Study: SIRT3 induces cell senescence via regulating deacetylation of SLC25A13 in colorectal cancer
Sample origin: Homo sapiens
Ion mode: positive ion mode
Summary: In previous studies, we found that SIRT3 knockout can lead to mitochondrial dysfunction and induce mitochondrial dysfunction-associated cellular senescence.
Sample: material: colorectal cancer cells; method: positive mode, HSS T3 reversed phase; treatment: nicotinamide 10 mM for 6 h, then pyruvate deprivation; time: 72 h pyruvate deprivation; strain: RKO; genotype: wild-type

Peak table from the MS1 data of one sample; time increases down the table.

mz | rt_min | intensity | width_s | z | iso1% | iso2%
222.867 | 1.49 | 8.9e5 | 7 | - | - | -
268.893 | 1.49 | 8.8e5 | 12 | - | - | -
572.635 | 1.49 | 8.5e5 | 9 | - | - | -
546.611 | 1.49 | 7.8e5 | 7 | - | - | -
550.605 | 1.49 | 7.6e5 | 8 | - | - | -
318.772 | 1.49 | 7.4e5 | 9 | - | - | -
782.438 | 1.49 | 7.1e5 | 6 | - | - | -
436.733 | 1.49 | 7.0e5 | 11 | - | - | -
432.739 | 1.49 | 6.6e5 | 16 | - | - | -
378.775 | 1.49 | 5.9e5 | 10 | - | - | -
784.435 | 1.49 | 5.8e5 | 7 | - | - | -
436.686 | 1.49 | 5.4e5 | 7 | - | - | -
112.896 | 1.49 | 5.4e5 | 10 | - | - | -
450.663 | 1.49 | 4.7e5 | 8 | - | - | -
624.537 | 1.49 | 4.7e5 | 7 | - | - | -
610.561 | 1.49 | 4.5e5 | 6 | - | - | -
508.621 | 1.49 | 4.2e5 | 6 | - | - | -
778.444 | 1.49 | 4.2e5 | 6 | - | - | -
440.723 | 1.49 | 3.6e5 | 8 | - | - | -
314.778 | 1.51 | 4.0e6 | 10 | - | - | -
220.008 | 1.51 | 2.3e6 | 3 | - | - | -
370.739 | 1.51 | 1.6e6 | 9 | - | - | -
434.689 | 1.51 | 1.3e6 | 9 | - | - | -
282.008 | 1.51 | 1.2e6 | 3 | - | - | -
200.858 | 1.51 | 1.1e6 | 16 | - | - | -
606.566 | 1.51 | 1.0e6 | 6 | - | - | -
277.966 | 1.51 | 9.7e5 | 3 | - | - | -
448.666 | 1.51 | 9.0e5 | 10 | - | - | -
608.564 | 1.51 | 8.5e5 | 8 | - | - | -
332.749 | 1.51 | 8.4e5 | 9 | - | - | -
222.005 | 1.51 | 8.3e5 | 3 | - | - | -
446.668 | 1.51 | 8.1e5 | 9 | - | - | -
390.707 | 1.51 | 8.1e5 | 7 | - | - | -
287.995 | 1.51 | 7.8e5 | 3 | - | - | -
512.680 | 1.51 | 6.9e5 | 9 | - | - | -
335.924 | 1.51 | 6.8e5 | 3 | - | - | -
604.569 | 1.51 | 6.8e5 | 7 | - | - | -
156.041 | 1.51 | 5.9e5 | 4 | - | - | -
342.798 | 1.51 | 5.9e5 | 11 | - | - | -
298.817 | 1.51 | 5.5e5 | 11 | - | - | -
